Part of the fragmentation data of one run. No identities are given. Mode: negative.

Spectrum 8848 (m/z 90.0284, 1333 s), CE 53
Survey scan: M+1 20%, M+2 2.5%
52.6667 : 4 / 64.5341 : 4 / 65.9932 : 4 / 72.0177 : 5 / 72.1278 : 5 / 83.4455 : 5 / 90.0285 : 100

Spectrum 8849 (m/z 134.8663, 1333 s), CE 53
98.1364 : 6 / 100.0000 : 7 / 124.1111 : 8 / 134.8664 : 100

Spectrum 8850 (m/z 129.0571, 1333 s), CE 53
59.9469 : 35 / 60.0228 : 33 / 64.0198 : 37 / 79.9268 : 39 / 84.9437 : 100

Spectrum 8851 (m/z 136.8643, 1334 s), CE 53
91.9735 : 21 / 93.0355 : 83 / 94.0825 : 21 / 126.0722 : 18 / 136.8638 : 100

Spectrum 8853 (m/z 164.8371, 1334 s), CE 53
62.4638 : 49 / 64.1357 : 53 / 72.8051 : 61 / 81.3569 : 60 / 86.5948 : 58 / 91.9744 : 69 / 105.3706 : 54 / 111.3517 : 60 / 116.6114 : 55 / 164.8370 : 100

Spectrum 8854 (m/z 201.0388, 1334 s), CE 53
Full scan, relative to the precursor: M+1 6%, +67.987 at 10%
51.8751 : 23 / 53.1139 : 21 / 61.6822 : 23 / 89.0252 : 100 / 91.9767 : 35 / 110.0754 : 25 / 110.3576 : 24

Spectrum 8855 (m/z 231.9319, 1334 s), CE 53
62.5246 : 91 / 67.8568 : 96 / 94.4491 : 84 / 117.2085 : 88 / 129.2345 : 98 / 156.2502 : 100

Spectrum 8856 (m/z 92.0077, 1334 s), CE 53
55.4325 : 80 / 56.3260 : 84 / 63.2926 : 80 / 65.0138 : 83 / 74.0243 : 100

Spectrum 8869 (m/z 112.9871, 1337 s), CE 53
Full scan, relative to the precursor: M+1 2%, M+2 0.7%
56.0329 : 3 / 56.2260 : 3 / 68.9958 : 100 / 72.8306 : 3 / 112.9873 : 3

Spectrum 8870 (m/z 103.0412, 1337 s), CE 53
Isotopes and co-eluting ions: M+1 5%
57.0344 : 53 / 59.0137 : 100 / 73.0298 : 53 / 103.0416 : 99

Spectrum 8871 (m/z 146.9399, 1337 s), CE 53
50.3614 : 3 / 51.6715 : 3 / 52.6717 : 3 / 57.2554 : 3 / 61.9884 : 100 / 66.3999 : 3 / 89.0253 : 4 / 99.2445 : 3 / 99.5859 : 3 / 102.9498 : 6

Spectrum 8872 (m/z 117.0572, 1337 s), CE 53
73.0297 : 36 / 99.9268 : 100 / 102.8823 : 31

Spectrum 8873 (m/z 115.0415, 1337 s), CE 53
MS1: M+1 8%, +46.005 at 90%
52.4236 : 74 / 52.6457 : 74 / 53.5039 : 90 / 55.3185 : 79 / 62.1219 : 90 / 64.8554 : 100

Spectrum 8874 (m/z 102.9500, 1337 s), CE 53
57.0344 : 37 / 59.0137 : 100 / 73.0296 : 40

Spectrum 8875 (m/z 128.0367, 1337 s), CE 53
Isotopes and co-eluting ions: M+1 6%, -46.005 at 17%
54.1454 : 53 / 61.0307 : 58 / 64.2919 : 59 / 74.6134 : 66 / 87.8312 : 58 / 99.0476 : 93 / 128.0362 : 100

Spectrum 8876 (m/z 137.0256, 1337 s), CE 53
58.3224 : 17 / 66.6495 : 16 / 70.5024 : 15 / 72.4690 : 20 / 75.1503 : 17 / 92.4368 : 18 / 93.0354 : 100 / 93.7194 : 19 / 129.4143 : 18 / 137.0258 : 22

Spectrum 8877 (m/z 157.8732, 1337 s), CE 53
57.9756 : 100 / 73.9547 : 15 / 74.9614 : 14 / 102.3062 : 17 / 103.3105 : 18

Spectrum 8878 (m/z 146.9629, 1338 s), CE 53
50.7203 : 3 / 61.9882 : 100 / 73.4342 : 3 / 78.2439 : 3 / 89.0251 : 4 / 110.3385 : 3

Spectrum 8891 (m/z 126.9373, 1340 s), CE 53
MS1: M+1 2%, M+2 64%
81.1293 : 20 / 82.9466 : 100 / 115.0172 : 25 / 115.4921 : 19

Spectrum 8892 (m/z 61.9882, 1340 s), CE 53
61.9884 : 100

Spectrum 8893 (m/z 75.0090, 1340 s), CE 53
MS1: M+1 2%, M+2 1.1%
64.1631 : 7 / 69.9060 : 8 / 71.7756 : 10 / 75.0091 : 100

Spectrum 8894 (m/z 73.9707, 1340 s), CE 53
56.6295 : 100 / 70.3965 : 97

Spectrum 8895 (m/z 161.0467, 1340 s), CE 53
53.0658 : 100 / 63.0893 : 94 / 85.8897 : 97

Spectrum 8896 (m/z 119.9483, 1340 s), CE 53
61.9882 : 100 / 74.6100 : 18 / 98.8473 : 18

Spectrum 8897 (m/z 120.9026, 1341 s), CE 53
64.5515 : 83 / 66.6617 : 93 / 101.5779 : 100

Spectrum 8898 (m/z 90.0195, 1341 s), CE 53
50.7576 : 84 / 61.9889 : 94 / 63.6936 : 100 / 85.5210 : 92

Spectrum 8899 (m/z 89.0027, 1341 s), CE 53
71.0140 : 100 / 72.9934 : 20 / 87.0093 : 76

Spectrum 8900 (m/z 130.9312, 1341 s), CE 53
66.9483 : 56 / 69.0652 : 45 / 85.0666 : 100

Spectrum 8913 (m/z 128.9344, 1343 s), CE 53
59.9114 : 41 / 66.7507 : 42 / 68.5690 : 42 / 77.5383 : 42 / 84.9437 : 100 / 109.3201 : 48

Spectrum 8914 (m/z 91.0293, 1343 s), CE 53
52.9807 : 32 / 54.7477 : 29 / 59.3112 : 28 / 78.0407 : 32 / 91.0297 : 100

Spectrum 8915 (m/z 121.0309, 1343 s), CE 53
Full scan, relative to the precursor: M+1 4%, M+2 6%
52.3782 : 13 / 52.9375 : 10 / 54.5351 : 11 / 59.8691 : 10 / 64.4810 : 10 / 73.4806 : 10 / 76.3570 : 11 / 121.0308 : 100

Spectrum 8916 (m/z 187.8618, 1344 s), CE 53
61.9882 : 100 / 90.0296 : 33 / 141.8694 : 82 / 159.8794 : 50

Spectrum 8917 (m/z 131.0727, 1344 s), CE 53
50.0774 : 55 / 56.5807 : 55 / 65.4616 : 71 / 69.8718 : 86 / 72.5553 : 67 / 85.0664 : 100 / 127.5620 : 61

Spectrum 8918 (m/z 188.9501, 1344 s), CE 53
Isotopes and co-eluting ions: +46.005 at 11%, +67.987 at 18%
53.8319 : 70 / 53.9705 : 72 / 127.9393 : 100 / 129.5175 : 74 / 144.9604 : 89

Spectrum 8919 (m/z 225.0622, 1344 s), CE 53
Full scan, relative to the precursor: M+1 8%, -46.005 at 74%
72.7308 : 89 / 80.3654 : 92 / 123.9248 : 100 / 131.7755 : 96 / 191.1254 : 95

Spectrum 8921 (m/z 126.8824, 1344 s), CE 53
55.5263 : 9 / 61.7750 : 10 / 81.0788 : 11 / 82.9466 : 100

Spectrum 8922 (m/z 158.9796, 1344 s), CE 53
59.8644 : 85 / 60.1031 : 78 / 64.6409 : 86 / 71.6867 : 100 / 81.7176 : 85 / 84.3106 : 89 / 95.3539 : 93 / 97.1687 : 91

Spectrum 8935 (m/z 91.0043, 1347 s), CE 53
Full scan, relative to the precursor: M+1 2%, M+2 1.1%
55.5631 : 100 / 56.3268 : 84 / 89.2129 : 88

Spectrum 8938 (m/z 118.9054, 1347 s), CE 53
58.8490 : 79 / 63.8115 : 90 / 83.6738 : 87 / 92.4041 : 95 / 99.7104 : 100

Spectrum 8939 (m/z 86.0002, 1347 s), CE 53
61.4568 : 36 / 74.4488 : 40 / 78.7179 : 40 / 86.0002 : 100

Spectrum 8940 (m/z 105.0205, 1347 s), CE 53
50.4299 : 75 / 95.0771 : 100

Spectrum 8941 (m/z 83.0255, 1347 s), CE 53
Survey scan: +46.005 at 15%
59.4499 : 35 / 66.8263 : 28 / 79.7338 : 32 / 83.0255 : 100

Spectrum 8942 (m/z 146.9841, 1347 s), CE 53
51.9133 : 4 / 57.9830 : 4 / 61.9882 : 100 / 87.9263 : 4 / 89.0251 : 6 / 102.9499 : 6

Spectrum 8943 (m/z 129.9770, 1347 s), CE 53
52.6528 : 62 / 61.9883 : 100 / 77.3643 : 56 / 82.2464 : 72

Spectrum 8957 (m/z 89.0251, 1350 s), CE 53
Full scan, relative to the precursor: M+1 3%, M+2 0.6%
71.0139 : 3 / 87.0095 : 2 / 89.0251 : 100

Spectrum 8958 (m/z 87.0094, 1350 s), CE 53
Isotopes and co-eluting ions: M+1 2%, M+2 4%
51.2164 : 22 / 58.8772 : 18 / 60.1598 : 20 / 62.8607 : 23 / 64.2779 : 27 / 73.3463 : 23 / 87.0094 : 100

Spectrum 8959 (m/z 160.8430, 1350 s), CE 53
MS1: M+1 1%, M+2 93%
61.0340 : 11 / 119.0406 : 12 / 160.8430 : 100

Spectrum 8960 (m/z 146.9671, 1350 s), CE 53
58.9587 : 4 / 61.9883 : 100 / 89.0253 : 4 / 91.9732 : 5

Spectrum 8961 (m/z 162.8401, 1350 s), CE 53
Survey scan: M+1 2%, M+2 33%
58.7897 : 17 / 61.6814 : 16 / 63.5169 : 18 / 71.9399 : 15 / 75.7370 : 14 / 101.7175 : 16 / 125.8125 : 17 / 162.8401 : 100

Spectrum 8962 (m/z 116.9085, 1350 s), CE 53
67.3423 : 26 / 71.0504 : 39 / 78.7120 : 30 / 99.9268 : 100

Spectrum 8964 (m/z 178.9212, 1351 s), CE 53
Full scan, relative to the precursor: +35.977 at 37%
51.7062 : 72 / 57.9754 : 100 / 62.2256 : 67 / 81.3463 : 83 / 88.3075 : 83 / 131.7791 : 86 / 134.7585 : 82 / 137.0205 : 90

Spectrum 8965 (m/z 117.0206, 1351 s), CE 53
72.9228 : 30 / 73.0298 : 42 / 99.9269 : 100

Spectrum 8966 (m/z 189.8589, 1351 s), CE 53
88.4591 : 84 / 101.2833 : 95 / 104.0141 : 92 / 105.8938 : 100 / 113.3309 : 91

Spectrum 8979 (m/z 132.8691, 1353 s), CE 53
54.6744 : 7 / 54.7950 : 7 / 57.4103 : 7 / 65.1815 : 8 / 97.8190 : 7 / 109.9090 : 8 / 112.0290 : 9 / 132.8691 : 100

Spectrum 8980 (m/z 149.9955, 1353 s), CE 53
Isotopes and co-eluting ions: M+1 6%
54.9778 : 51 / 73.9588 : 66 / 104.9582 : 62 / 149.9961 : 100

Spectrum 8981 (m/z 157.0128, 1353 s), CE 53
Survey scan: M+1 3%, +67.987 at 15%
52.6132 : 15 / 89.0251 : 100 / 110.5740 : 20

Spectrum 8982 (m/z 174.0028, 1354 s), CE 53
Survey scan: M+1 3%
50.9753 : 6 / 61.9883 : 100 / 72.0543 : 7 / 148.8773 : 9

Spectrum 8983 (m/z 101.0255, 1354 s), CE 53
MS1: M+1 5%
50.9078 : 85 / 54.4010 : 99 / 57.2748 : 100 / 60.3055 : 95 / 93.8868 : 95

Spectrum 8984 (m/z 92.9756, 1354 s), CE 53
67.3138 : 88 / 68.9459 : 100

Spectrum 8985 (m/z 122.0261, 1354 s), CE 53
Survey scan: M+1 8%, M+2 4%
51.6126 : 33 / 58.5882 : 31 / 61.9883 : 100 / 64.4720 : 41 / 73.5506 : 36 / 73.8730 : 38 / 76.6325 : 35 / 78.2176 : 36 / 83.3092 : 36 / 94.0308 : 45 / 122.0262 : 91

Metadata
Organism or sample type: Rattus norvegicus
Mass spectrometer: Thermo Q Exactive Orbitrap
Preparation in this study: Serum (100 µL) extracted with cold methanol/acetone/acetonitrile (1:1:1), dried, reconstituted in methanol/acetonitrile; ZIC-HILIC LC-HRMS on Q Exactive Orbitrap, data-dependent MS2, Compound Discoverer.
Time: 3 weeks treatment
Dose: 15 mg/kg/day
Health: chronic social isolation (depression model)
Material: serum
Treatment: fluoxetine
Project: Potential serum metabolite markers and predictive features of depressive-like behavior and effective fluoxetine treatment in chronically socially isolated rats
